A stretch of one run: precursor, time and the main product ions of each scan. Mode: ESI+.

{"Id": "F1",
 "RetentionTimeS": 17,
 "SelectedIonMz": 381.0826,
 "ms2": [[381.0815,34],[297.9969,9],[263.0677,18],[261.0168,10],[249.0277,9],[245.0498,8],[234.9680,8],[224.0558,7],[218.0902,8],[203.0573,100],[188.0452,7],[184.0514,9],[176.0455,7],[173.0377,10],[159.0051,7],[158.0352,16],[155.0242,12],[143.0278,7]]}

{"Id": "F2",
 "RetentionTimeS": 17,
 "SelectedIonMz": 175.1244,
 "ms2": [[175.1252,8],[137.0458,9],[130.1018,24],[119.0350,6],[116.0784,10],[103.0251,7],[101.0273,8],[98.0681,9],[86.0680,5],[84.0873,13],[70.0735,100]]}

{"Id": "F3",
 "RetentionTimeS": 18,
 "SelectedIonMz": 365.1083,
 "ms2": [[365.1092,57],[321.1061,7],[261.0199,5],[259.0219,4],[249.0515,6],[248.0218,4],[246.9990,5],[233.0180,6],[229.0074,8],[219.0334,4],[218.0920,9],[204.0611,7],[203.0583,100],[189.0328,5],[186.0507,4],[185.0474,24],[184.0653,4],[173.0394,6]]}

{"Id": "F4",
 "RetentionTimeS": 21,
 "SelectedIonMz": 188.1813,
 "ms2": [[165.0399,13],[147.0303,31],[138.0483,15],[137.0464,100],[129.0221,14],[120.0373,13],[119.0361,99],[117.0046,11],[105.0098,11],[102.9767,13],[102.0268,14],[101.0265,64],[100.0828,45],[98.9932,13],[86.9998,11],[84.9667,52],[84.0885,45],[72.0892,21]]}

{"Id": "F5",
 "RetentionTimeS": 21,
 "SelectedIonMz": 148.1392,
 "ms2": [[148.1403,25],[146.0355,9],[138.0480,10],[137.0473,42],[128.0263,13],[123.0213,10],[120.0195,9],[119.0364,45],[105.0108,34],[101.0259,34],[100.1202,12],[96.9954,9],[87.0001,25],[86.0666,10],[85.0912,13],[84.0888,100],[84.0525,73],[68.9894,9]]}

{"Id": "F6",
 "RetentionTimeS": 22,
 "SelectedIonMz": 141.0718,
 "ms2": [[139.0571,17],[123.0617,13],[122.0496,9],[121.0463,55],[119.0240,3],[96.0709,6],[95.0680,65],[94.0551,15],[93.0522,100],[82.0562,5],[81.0526,96],[68.0572,6],[66.0433,3]]}

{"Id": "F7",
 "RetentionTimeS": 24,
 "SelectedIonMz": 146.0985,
 "ms2": [[144.1091,6],[137.0464,15],[121.0252,5],[119.0360,22],[111.0623,4],[111.0209,4],[105.0104,3],[101.0266,10],[100.1191,70],[87.0526,7],[86.1031,12],[86.0680,33],[85.0956,26],[84.9672,13],[84.0885,100],[84.0523,36],[70.0734,7],[69.0429,4]]}

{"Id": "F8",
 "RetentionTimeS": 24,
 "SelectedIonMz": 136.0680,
 "ms2": [[136.0675,26],[121.0456,15],[120.0443,5],[120.0271,4],[119.0418,100],[110.0418,43],[109.0585,4],[107.0547,4],[95.0681,4],[94.0467,13],[93.0517,34],[92.0325,18],[91.0607,7],[82.0474,7],[66.0429,3]]}

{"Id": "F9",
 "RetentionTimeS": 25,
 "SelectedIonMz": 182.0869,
 "ms2": [[147.0500,8],[137.0852,4],[136.0820,68],[123.0508,48],[120.0598,5],[119.0559,60],[118.0717,8],[109.0712,4],[107.0559,18],[105.0517,13],[103.0615,4],[95.0564,43],[92.0647,5],[91.0617,100],[77.0472,5]]}

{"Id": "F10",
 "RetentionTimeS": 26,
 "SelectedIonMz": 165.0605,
 "ms2": [[149.0519,23],[137.0362,5],[124.0572,11],[123.0512,41],[120.0622,5],[119.0563,24],[119.0266,7],[107.0565,4],[105.0520,42],[103.0613,7],[102.9773,4],[101.0166,7],[95.0563,100],[94.0495,5],[91.0620,34],[84.9673,25],[77.0467,18],[65.0475,5]]}

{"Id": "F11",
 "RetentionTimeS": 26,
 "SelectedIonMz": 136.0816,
 "ms2": [[134.0663,4],[121.0461,9],[120.0281,4],[119.0419,57],[118.0719,6],[110.0413,34],[108.0578,3],[107.0560,65],[105.0511,7],[95.0557,7],[94.0476,17],[93.0512,12],[92.0647,13],[92.0318,10],[91.0616,100],[82.0485,8],[79.0615,4],[65.0472,9]]}

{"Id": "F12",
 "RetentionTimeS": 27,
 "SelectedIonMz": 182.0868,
 "ms2": [[147.0498,8],[137.0850,4],[136.0820,72],[123.0506,50],[120.0601,4],[119.0556,63],[118.0715,8],[109.0718,5],[107.0561,19],[105.0515,12],[103.0607,4],[95.0564,45],[92.0649,4],[91.0616,100],[77.0467,5]]}

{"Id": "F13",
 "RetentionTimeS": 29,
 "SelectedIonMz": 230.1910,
 "ms2": [[230.1916,15],[213.1644,4],[205.0241,4],[184.1393,4],[171.1538,7],[149.0359,3],[142.0918,6],[116.0770,4],[114.0975,15],[112.0563,5],[101.0855,4],[100.0826,100],[84.0883,7],[72.0887,6],[70.0744,3]]}

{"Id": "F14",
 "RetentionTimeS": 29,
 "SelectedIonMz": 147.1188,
 "ms2": [[137.0454,5],[130.0887,4],[129.0502,7],[128.0551,10],[119.0547,8],[119.0372,6],[100.1184,20],[91.0630,17],[87.0526,4],[85.0941,11],[84.9664,10],[84.0882,100],[84.0511,36]]}

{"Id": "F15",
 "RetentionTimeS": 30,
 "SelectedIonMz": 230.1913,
 "ms2": [[230.1903,12],[213.1658,6],[205.0245,4],[187.0146,4],[171.1540,4],[161.0366,3],[142.0932,12],[124.0808,3],[114.0974,19],[113.0171,3],[112.0547,5],[105.0102,3],[101.0854,5],[100.0825,100],[86.1051,3],[84.0885,7],[72.0527,4],[70.0739,7]]}

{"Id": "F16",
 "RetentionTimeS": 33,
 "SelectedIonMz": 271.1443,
 "ms2": [[269.1557,24],[268.9713,13],[252.0273,11],[229.1338,40],[212.1084,12],[184.0487,11],[171.0818,15],[166.1040,100],[158.0903,14],[153.0715,58],[139.0556,22],[130.0937,13],[121.0448,13],[116.0769,13],[114.0720,12],[110.0777,34],[84.0883,19],[70.0743,26]]}

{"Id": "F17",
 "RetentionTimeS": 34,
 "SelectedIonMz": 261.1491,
 "ms2": [[256.0564,13],[255.0587,11],[254.0583,56],[246.0915,21],[236.0502,23],[215.1437,9],[213.1287,8],[190.9947,11],[178.0974,11],[160.0892,9],[148.0667,10],[132.1082,28],[130.0929,11],[130.0571,13],[114.0716,12],[86.1037,100],[84.0881,29],[84.0520,9]]}

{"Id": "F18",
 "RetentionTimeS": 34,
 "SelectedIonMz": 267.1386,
 "ms2": [[267.1387,53],[221.1696,28],[220.9867,12],[219.9883,8],[218.9885,22],[190.9934,16],[171.0804,10],[162.9994,15],[137.1141,32],[137.0522,100],[136.0684,34],[130.0927,30],[126.0985,9],[125.0784,16],[110.0780,16],[96.0516,26],[86.1035,8],[84.0890,43]]}

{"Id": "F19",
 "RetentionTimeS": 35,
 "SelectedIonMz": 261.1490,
 "ms2": [[256.0539,8],[255.0584,6],[254.0598,32],[246.0914,19],[236.0473,7],[215.1435,6],[195.1170,7],[166.0771,7],[148.0667,13],[132.1089,11],[130.0927,13],[130.0566,18],[114.0717,8],[102.0622,8],[86.1037,100],[84.0882,40],[84.0518,13],[69.0788,7]]}

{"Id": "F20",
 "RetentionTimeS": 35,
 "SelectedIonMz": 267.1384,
 "ms2": [[267.1392,10],[221.1698,7],[218.9876,4],[137.1129,5],[137.0523,78],[136.0681,100],[130.0927,8],[119.0417,4],[110.0785,5],[96.0515,6],[84.0882,12]]}

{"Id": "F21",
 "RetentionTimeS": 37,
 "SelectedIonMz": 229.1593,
 "ms2": [[229.1590,99],[210.1362,6],[142.0928,100],[136.0688,6],[130.0941,14],[129.1082,8],[125.0754,8],[124.0814,7],[116.0771,7],[114.0983,6],[114.0603,8],[112.0559,7],[110.0778,10],[100.0814,28],[86.1039,7],[84.0891,22],[72.0889,5],[70.0741,34]]}

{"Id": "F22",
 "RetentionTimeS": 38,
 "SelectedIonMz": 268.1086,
 "ms2": [[152.0629,4],[150.0611,13],[138.0536,4],[137.0519,59],[136.0681,100],[130.0934,3],[122.0661,3],[119.0410,4],[84.0890,8]]}

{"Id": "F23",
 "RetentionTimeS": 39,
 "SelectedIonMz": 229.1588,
 "ms2": [[229.1601,100],[227.1453,13],[183.1208,10],[143.0969,11],[142.0930,99],[137.1140,9],[135.0992,9],[130.0953,18],[129.1084,8],[127.0937,10],[114.0981,10],[114.0616,17],[112.0563,11],[110.0779,15],[100.0831,24],[86.1044,8],[84.0881,38],[70.0737,20]]}

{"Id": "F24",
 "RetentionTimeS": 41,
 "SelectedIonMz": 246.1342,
 "ms2": [[246.1380,15],[208.0312,27],[190.0216,15],[169.1039,19],[163.0641,22],[162.0615,100],[152.0764,27],[147.1200,16],[134.0669,40],[130.0941,32],[127.0932,21],[116.0760,16],[112.1183,14],[110.0767,14],[86.1042,21],[84.0880,45],[84.0523,25],[70.0726,19]]}

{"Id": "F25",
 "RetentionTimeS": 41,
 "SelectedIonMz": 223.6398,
 "ms2": [[164.0400,9],[163.0644,10],[162.0610,100],[144.0512,18],[134.0665,23],[116.0561,13],[107.0558,3],[106.0716,4]]}

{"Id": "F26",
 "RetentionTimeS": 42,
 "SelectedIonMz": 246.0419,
 "ms2": [[238.0070,7],[236.0292,8],[227.0461,8],[226.0429,22],[219.9971,10],[209.0375,17],[208.0324,33],[191.0263,9],[190.0222,22],[163.0643,56],[162.0610,100],[152.0760,9],[144.0512,14],[135.0700,16],[134.0663,37],[117.0604,8],[116.0561,17],[84.0884,16]]}

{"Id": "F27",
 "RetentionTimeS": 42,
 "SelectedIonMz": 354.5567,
 "ms2": [[280.0165,4],[256.0175,10],[254.0376,16],[238.0068,18],[236.0285,7],[230.0436,5],[226.0438,5],[219.9966,11],[218.0170,4],[208.0495,65],[199.0455,31],[190.0285,4],[185.0474,8],[163.0642,10],[162.0610,100],[134.0665,6],[132.1085,25],[86.1040,17]]}

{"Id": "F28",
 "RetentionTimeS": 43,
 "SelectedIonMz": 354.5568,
 "ms2": [[280.0177,5],[256.0175,9],[254.0384,15],[238.0071,19],[236.0285,7],[230.0441,5],[226.0431,5],[219.9968,10],[208.0493,64],[199.0451,32],[194.0522,5],[190.0374,4],[185.0471,6],[163.0640,10],[162.0608,100],[134.0669,8],[132.1081,26],[86.1041,17]]}

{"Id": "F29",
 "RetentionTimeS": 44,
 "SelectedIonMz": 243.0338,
 "ms2": [[238.0067,7],[236.0277,12],[226.0434,18],[219.9962,5],[218.0172,6],[208.0346,27],[207.0256,5],[200.0076,5],[199.0454,4],[190.0229,16],[188.0394,4],[185.0476,6],[172.0128,9],[163.0635,9],[162.0609,100],[144.0517,8],[134.0663,24],[116.0559,10]]}

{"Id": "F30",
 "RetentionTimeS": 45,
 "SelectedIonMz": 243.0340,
 "ms2": [[238.0067,8],[236.0275,11],[226.0432,18],[219.9963,4],[218.0184,5],[208.0340,31],[207.0248,5],[200.0063,4],[199.0450,5],[190.0230,17],[188.0395,4],[185.0483,4],[172.0123,8],[163.0638,8],[162.0609,100],[144.0511,9],[134.0662,24],[116.0561,11]]}

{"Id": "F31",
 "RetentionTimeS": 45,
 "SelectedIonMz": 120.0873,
 "ms2": [[120.0882,17],[118.0710,7],[106.0541,7],[105.0518,75],[104.0625,10],[103.0614,100],[102.0520,11],[96.0571,4],[95.0553,30],[92.0647,4],[91.0617,44],[80.0563,3],[77.0462,28],[65.0470,4]]}

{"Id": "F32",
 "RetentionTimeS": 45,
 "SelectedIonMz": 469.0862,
 "ms2": [[401.0330,3],[383.0212,5],[264.0398,7],[247.0444,14],[246.0419,100],[243.0344,6],[238.0083,4],[230.0442,6],[221.0396,4],[208.0496,26],[199.0454,12],[163.0633,4],[162.0610,28]]}

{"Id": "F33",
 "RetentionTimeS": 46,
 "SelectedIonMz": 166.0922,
 "ms2": [[121.0905,6],[120.0874,100],[105.0518,11],[104.0644,5],[103.0613,76],[95.0564,5],[93.0773,6],[91.0616,7],[79.0623,5],[77.0467,5]]}

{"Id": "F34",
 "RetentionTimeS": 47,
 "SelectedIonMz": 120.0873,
 "ms2": [[120.0871,17],[118.0715,8],[106.0547,6],[105.0515,71],[104.0645,10],[103.0611,100],[102.0532,8],[95.0566,29],[92.0657,4],[91.0616,48],[77.0466,40]]}

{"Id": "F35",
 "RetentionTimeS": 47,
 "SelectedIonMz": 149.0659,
 "ms2": [[144.0597,6],[135.0348,5],[133.0646,5],[116.0580,9],[108.0861,8],[108.0531,8],[107.0565,8],[106.0516,9],[105.0772,6],[105.0520,68],[104.0631,10],[103.0617,100],[100.0280,7],[95.0561,35],[93.0782,5],[91.0617,22],[79.0626,21],[77.0469,25]]}

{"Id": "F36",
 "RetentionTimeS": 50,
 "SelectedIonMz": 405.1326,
 "ms2": [[178.0542,4],[167.0957,7],[166.0923,65],[150.0620,6],[149.0655,6],[131.0552,5],[121.0903,11],[120.0874,100]]}

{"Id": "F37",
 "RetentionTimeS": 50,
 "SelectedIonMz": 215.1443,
 "ms2": [[182.0970,5],[178.0581,4],[169.0537,4],[150.0602,5],[138.1074,3],[130.0940,5],[116.0772,100],[112.0856,4],[86.1024,6],[84.9686,9],[84.0884,7],[72.0896,27],[70.0735,28]]}

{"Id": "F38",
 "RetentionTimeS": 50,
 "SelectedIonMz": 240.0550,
 "ms2": [[180.0348,6],[178.0546,6],[174.0599,11],[162.0608,23],[161.0529,3],[160.0555,5],[151.0654,5],[150.0611,100],[146.0656,4],[136.0433,3],[134.0664,5],[132.0511,10],[108.0510,3],[106.0344,4],[81.0409,4]]}

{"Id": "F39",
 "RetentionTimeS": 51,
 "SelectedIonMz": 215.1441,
 "ms2": [[182.0985,7],[150.0627,3],[147.1199,4],[138.1087,4],[130.0931,4],[129.1104,4],[117.0791,10],[116.0773,100],[113.0354,3],[84.9682,7],[84.0886,13],[72.0891,35],[71.0769,3],[70.0735,39]]}

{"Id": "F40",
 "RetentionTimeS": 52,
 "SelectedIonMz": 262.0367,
 "ms2": [[254.0422,12],[208.0307,5],[200.0093,5],[186.0197,7],[166.0927,28],[162.0597,8],[150.0605,10],[149.0635,6],[131.0564,9],[130.0908,12],[121.0892,6],[120.0876,100],[110.0787,9],[103.0614,16],[100.0833,15],[86.1050,8],[84.0881,12],[84.0514,17]]}

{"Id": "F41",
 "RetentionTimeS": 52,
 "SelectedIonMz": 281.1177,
 "ms2": [[238.0087,5],[235.1856,11],[219.1942,4],[178.1016,6],[174.0594,4],[162.0608,5],[158.0656,8],[156.0521,3],[152.0632,3],[151.1297,9],[150.0632,3],[136.0808,7],[134.1041,3],[130.0708,3],[121.0910,8],[120.0869,100],[103.0610,12],[84.0892,4]]}

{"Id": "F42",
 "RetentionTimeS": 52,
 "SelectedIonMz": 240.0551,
 "ms2": [[180.0342,6],[178.0536,5],[174.0603,16],[162.0604,23],[162.0268,3],[151.0644,5],[150.0611,100],[146.0658,8],[144.0515,4],[136.0470,4],[134.0656,4],[132.0499,8],[106.0368,4],[103.0610,3],[81.0410,5]]}

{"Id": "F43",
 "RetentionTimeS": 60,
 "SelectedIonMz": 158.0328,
 "ms2": [[158.0331,51],[142.9904,7],[140.0233,6],[125.0098,6],[114.0381,5],[113.0356,100],[112.0280,30],[106.9993,9],[105.0510,4],[98.9847,4],[97.0114,5],[79.0039,5],[72.9944,5],[70.0734,10],[60.9966,4]]}

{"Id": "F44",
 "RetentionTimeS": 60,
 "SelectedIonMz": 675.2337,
 "ms2": [[553.1622,7],[523.6941,24],[523.1920,58],[522.6898,100],[501.1765,7],[451.6719,9],[451.1711,15],[450.6705,37],[442.1637,34],[441.6665,74],[421.1506,6],[420.1446,7],[419.6535,19],[367.1180,10],[358.1112,8],[286.0941,8],[255.0272,17],[240.1022,10]]}

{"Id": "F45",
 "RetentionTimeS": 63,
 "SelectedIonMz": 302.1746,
 "ms2": [[263.9080,8],[238.0077,8],[216.1474,10],[215.1443,100],[188.0754,17],[185.0981,13],[183.1183,12],[175.1223,8],[158.0988,15],[157.1036,52],[155.0530,7],[128.1160,9],[127.0563,20],[110.0772,10],[110.0306,10],[102.0597,8],[84.0521,8],[70.0732,36]]}

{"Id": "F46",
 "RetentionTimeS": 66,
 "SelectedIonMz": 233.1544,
 "ms2": [[216.9443,38],[198.9348,24],[174.9919,12],[161.1110,11],[132.1081,32],[130.0920,17],[130.0719,24],[129.1090,11],[126.0969,30],[119.0559,11],[110.0762,15],[98.9809,14],[86.1042,84],[84.9667,14],[84.0895,97],[74.0684,100],[72.0900,13],[70.0746,19]]}

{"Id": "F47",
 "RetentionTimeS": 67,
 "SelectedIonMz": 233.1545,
 "ms2": [[216.9457,19],[198.9337,31],[187.1514,11],[169.1383,10],[158.9358,9],[147.1164,9],[146.0665,14],[142.1276,9],[132.1080,25],[130.0924,19],[130.0716,18],[126.0973,21],[120.0871,17],[110.0779,10],[86.1039,76],[84.9673,10],[84.0888,70],[74.0676,100]]}

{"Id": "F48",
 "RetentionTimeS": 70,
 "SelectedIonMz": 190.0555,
 "ms2": [[170.9682,5],[148.0718,5],[147.0676,9],[146.0664,93],[142.0740,4],[129.0546,7],[128.0560,100],[118.0721,21],[117.0640,12],[105.0512,5],[103.0595,9],[91.0609,20],[86.1042,9]]}

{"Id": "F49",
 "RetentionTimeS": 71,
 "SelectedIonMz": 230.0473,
 "ms2": [[224.0296,12],[222.0121,11],[221.0371,13],[220.0325,20],[206.0170,9],[202.0218,28],[194.0523,9],[192.0534,15],[172.0433,12],[147.0694,35],[146.0652,100],[145.0592,11],[129.0586,25],[129.0370,16],[128.0564,52],[118.0696,16],[117.0643,20],[84.0880,22]]}

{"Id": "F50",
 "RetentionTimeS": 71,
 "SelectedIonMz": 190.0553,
 "ms2": [[172.0335,3],[148.0439,4],[147.0687,5],[146.0660,100],[145.0580,5],[129.0522,12],[128.0554,87],[119.0738,4],[118.0719,16],[117.0640,7],[105.0523,5],[91.0617,15],[86.1055,4],[84.0876,4]]}

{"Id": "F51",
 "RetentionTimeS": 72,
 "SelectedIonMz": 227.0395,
 "ms2": [[222.0123,6],[221.0360,4],[220.0330,38],[204.0007,5],[202.0226,24],[192.0551,31],[184.0116,10],[183.0505,19],[174.9903,3],[172.0444,9],[147.0697,8],[146.0663,100],[145.0582,11],[128.0556,39],[120.0876,4],[118.0718,9],[117.0641,14],[116.0560,5]]}

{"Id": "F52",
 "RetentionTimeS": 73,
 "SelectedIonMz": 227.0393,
 "ms2": [[222.0130,6],[221.0374,4],[220.0330,37],[202.0225,23],[192.0548,26],[184.0119,11],[183.0502,16],[174.9903,5],[172.0447,7],[163.0649,4],[147.0694,7],[146.0661,100],[145.0593,9],[128.0558,33],[120.0868,4],[118.0706,8],[117.0641,13],[116.0557,5]]}

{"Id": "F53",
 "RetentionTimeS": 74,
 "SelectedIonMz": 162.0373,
 "ms2": [[146.0668,28],[145.0587,45],[144.0511,23],[137.0667,21],[134.0672,11],[133.0585,8],[132.0511,7],[129.0506,7],[128.0561,50],[122.0422,10],[118.0687,8],[117.0634,100],[116.0562,59],[107.0565,10],[105.0514,9],[90.0534,12],[89.0468,27],[77.0451,8]]}

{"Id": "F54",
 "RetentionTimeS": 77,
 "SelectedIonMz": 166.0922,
 "ms2": [[146.0662,7],[145.0581,8],[144.0501,3],[128.0549,10],[121.0904,5],[120.0874,100],[118.0682,4],[117.0640,16],[116.0564,7],[105.0518,11],[104.0645,4],[103.0614,83],[95.0564,7],[93.0770,6],[91.0620,9],[84.9676,15],[79.0602,4]]}

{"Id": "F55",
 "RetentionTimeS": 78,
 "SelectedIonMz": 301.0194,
 "ms2": [[248.9423,3],[223.0618,16],[222.0659,4],[221.0629,58],[219.0482,6],[204.0373,8],[187.0974,9],[186.0950,100],[185.0873,42],[169.0698,5],[159.0858,5],[146.0672,4],[129.1095,4],[108.0746,23],[107.0678,7],[86.1046,5],[84.0878,6]]}

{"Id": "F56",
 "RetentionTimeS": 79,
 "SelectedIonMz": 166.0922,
 "ms2": [[145.0585,5],[142.9925,3],[128.0561,6],[121.0909,5],[120.0872,100],[118.0704,5],[117.0639,10],[116.0569,5],[105.0514,13],[104.0639,5],[103.0614,80],[102.9772,4],[95.0564,8],[93.0769,7],[91.0610,7],[84.9672,14],[79.0626,4],[77.0470,4]]}

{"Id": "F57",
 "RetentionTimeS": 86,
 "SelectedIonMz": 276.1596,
 "ms2": [[254.0313,6],[253.9660,4],[252.9659,29],[236.9549,8],[235.9561,6],[234.9567,100],[216.9463,20],[198.9350,11],[189.1301,9],[145.0661,4],[143.1232,16],[136.0822,4],[132.1083,34],[120.0885,5],[117.0705,6],[107.0555,15],[86.1038,25],[84.0881,6]]}

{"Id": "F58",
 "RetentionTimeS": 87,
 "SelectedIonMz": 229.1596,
 "ms2": [[229.1593,8],[185.0848,6],[176.9891,6],[174.9922,7],[170.0668,8],[142.1307,7],[142.0737,8],[132.0863,7],[130.0945,7],[129.1109,6],[120.0863,7],[115.0628,13],[110.0770,8],[98.9823,7],[86.1030,18],[84.0892,28],[71.0774,7],[70.0735,100]]}

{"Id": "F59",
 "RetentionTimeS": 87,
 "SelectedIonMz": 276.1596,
 "ms2": [[254.9662,5],[253.9706,3],[252.9673,23],[236.9566,5],[236.0148,3],[235.9569,10],[234.9573,100],[216.9448,19],[198.9378,7],[189.1271,8],[143.1237,18],[132.1067,28],[120.0884,6],[117.0715,9],[107.0552,6],[86.1041,23],[84.0888,4]]}

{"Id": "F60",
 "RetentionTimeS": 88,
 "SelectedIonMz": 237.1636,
 "ms2": [[237.1631,7],[234.9551,51],[221.1403,4],[220.1367,15],[216.9442,12],[198.9339,10],[186.9431,5],[183.9182,5],[174.9925,7],[169.9380,6],[149.0640,8],[147.1192,6],[147.0483,5],[134.0657,6],[130.0945,8],[107.0562,100],[84.0877,13],[72.0904,10]]}

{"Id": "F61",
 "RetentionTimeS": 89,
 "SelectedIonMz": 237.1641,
 "ms2": [[237.1626,4],[234.9562,42],[220.1387,16],[216.9454,7],[198.9378,7],[175.1232,3],[169.9364,4],[152.0791,3],[149.0661,6],[130.0932,5],[130.0717,5],[121.0704,4],[110.0780,4],[108.0583,8],[107.0559,100],[84.9689,4],[84.0898,8],[72.0889,12]]}

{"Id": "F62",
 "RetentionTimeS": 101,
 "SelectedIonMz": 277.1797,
 "ms2": [[254.0680,5],[252.9681,22],[236.9559,7],[235.9582,14],[234.9562,100],[216.9451,15],[198.9356,11],[136.0810,41],[130.0928,6],[123.0863,7],[120.0866,19],[119.0573,5],[118.0933,30],[116.0774,14],[100.0827,37],[91.0616,7],[82.0717,6],[70.0740,8]]}

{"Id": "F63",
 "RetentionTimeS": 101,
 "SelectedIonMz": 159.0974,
 "ms2": [[159.0983,13],[143.0765,12],[142.9924,11],[142.0723,16],[140.9687,9],[133.9862,11],[132.0864,76],[131.0766,7],[130.0713,100],[125.0103,13],[124.9809,6],[117.0635,59],[116.0598,8],[115.0605,44],[106.9988,11],[97.0157,9],[79.0020,7],[60.9966,7]]}

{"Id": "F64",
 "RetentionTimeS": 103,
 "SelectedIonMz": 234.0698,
 "ms2": [[216.9463,68],[198.9340,100],[190.0803,83],[176.9438,40],[172.0737,67],[169.9385,40],[158.9343,54],[146.1033,43],[130.0911,39],[110.0780,40],[84.0882,89],[74.0694,41],[70.0732,47]]}

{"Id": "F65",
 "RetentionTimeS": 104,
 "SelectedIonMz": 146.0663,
 "ms2": [[144.0860,28],[143.0793,27],[142.9901,5],[133.9869,6],[129.0542,6],[119.0767,5],[118.0713,83],[117.0642,76],[116.0684,14],[115.0603,24],[92.0631,8],[91.0612,100],[90.0553,5],[89.0450,6],[84.9638,5]]}

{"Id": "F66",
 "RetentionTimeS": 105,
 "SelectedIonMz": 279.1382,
 "ms2": [[254.0678,4],[236.9541,3],[235.9552,3],[137.0847,9],[136.0821,100],[123.0848,4],[120.0866,5],[119.0560,20],[118.0942,5],[116.0773,32],[100.0835,6],[91.0614,19],[70.0732,7]]}

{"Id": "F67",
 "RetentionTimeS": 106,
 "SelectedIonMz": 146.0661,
 "ms2": [[146.0660,7],[144.0865,46],[143.0784,24],[142.9918,8],[142.0711,7],[128.0569,11],[119.0757,7],[118.0706,61],[117.0647,79],[116.0638,5],[115.9767,6],[115.0618,23],[107.0553,8],[105.0500,5],[91.0613,100],[90.0534,5],[89.0455,8],[86.1039,7]]}

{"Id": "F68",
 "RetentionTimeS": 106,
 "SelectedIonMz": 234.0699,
 "ms2": [[216.9467,100],[198.9348,60],[190.0780,34],[186.9411,25],[174.9927,24],[172.0723,34],[169.9343,26],[168.9841,28],[131.0674,24],[130.0910,26],[130.0733,30],[120.0882,37],[110.0773,32],[107.0534,27],[84.9649,31],[84.0881,46],[70.0747,25]]}

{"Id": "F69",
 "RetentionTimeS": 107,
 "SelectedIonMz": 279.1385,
 "ms2": [[137.0851,8],[136.0822,100],[120.0873,3],[119.0554,19],[116.0773,26],[100.0828,3],[91.0614,18],[70.0739,6]]}

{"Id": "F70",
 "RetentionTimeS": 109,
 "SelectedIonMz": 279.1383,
 "ms2": [[137.0856,6],[136.0818,100],[120.0871,4],[119.0552,18],[116.0770,26],[91.0616,18],[70.0736,5]]}

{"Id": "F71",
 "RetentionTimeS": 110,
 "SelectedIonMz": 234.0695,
 "ms2": [[216.9445,100],[199.9340,18],[198.9356,71],[176.9420,25],[176.0298,19],[174.9937,29],[158.9998,19],[158.9328,19],[110.0768,18]]}

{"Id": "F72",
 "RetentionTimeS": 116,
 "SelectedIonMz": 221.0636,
 "ms2": [[221.0624,19],[187.0983,7],[186.0955,100],[185.0879,61],[176.9830,4],[169.0694,5],[159.0864,5],[120.0868,5],[109.0771,3],[108.0748,53],[107.0678,23]]}

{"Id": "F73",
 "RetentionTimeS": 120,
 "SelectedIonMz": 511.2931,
 "ms2": [[511.2957,23],[495.2891,7],[494.2889,45],[493.2833,100],[476.2593,6],[464.2584,7],[330.0396,6],[322.1496,6],[266.0959,10],[265.0907,47],[255.1827,6],[254.1890,6],[251.0719,15],[238.1621,9],[229.2097,10],[214.1970,12],[169.1405,10],[155.1240,24]]}

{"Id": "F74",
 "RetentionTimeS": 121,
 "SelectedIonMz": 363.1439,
 "ms2": [[305.0979,13],[304.0965,100],[279.1248,5],[278.1184,52],[276.1030,8],[260.1087,29],[233.0927,4],[232.1145,7],[176.0780,6],[167.1140,4],[164.0414,6],[149.0170,4],[144.0879,6],[130.0733,4],[113.0760,4],[111.0615,6],[110.0772,8],[86.0437,8]]}

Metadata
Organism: Mus musculus
MS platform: impact
Material: feces
Health: healthy
Extract: 50% methanol
Infection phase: post
Method: LC-MS C18 positive ESI, maXis Impact
Treatment: uninfected control
Latitude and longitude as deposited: 32.84 N, 117.26 W
Time: day 10 post-infection
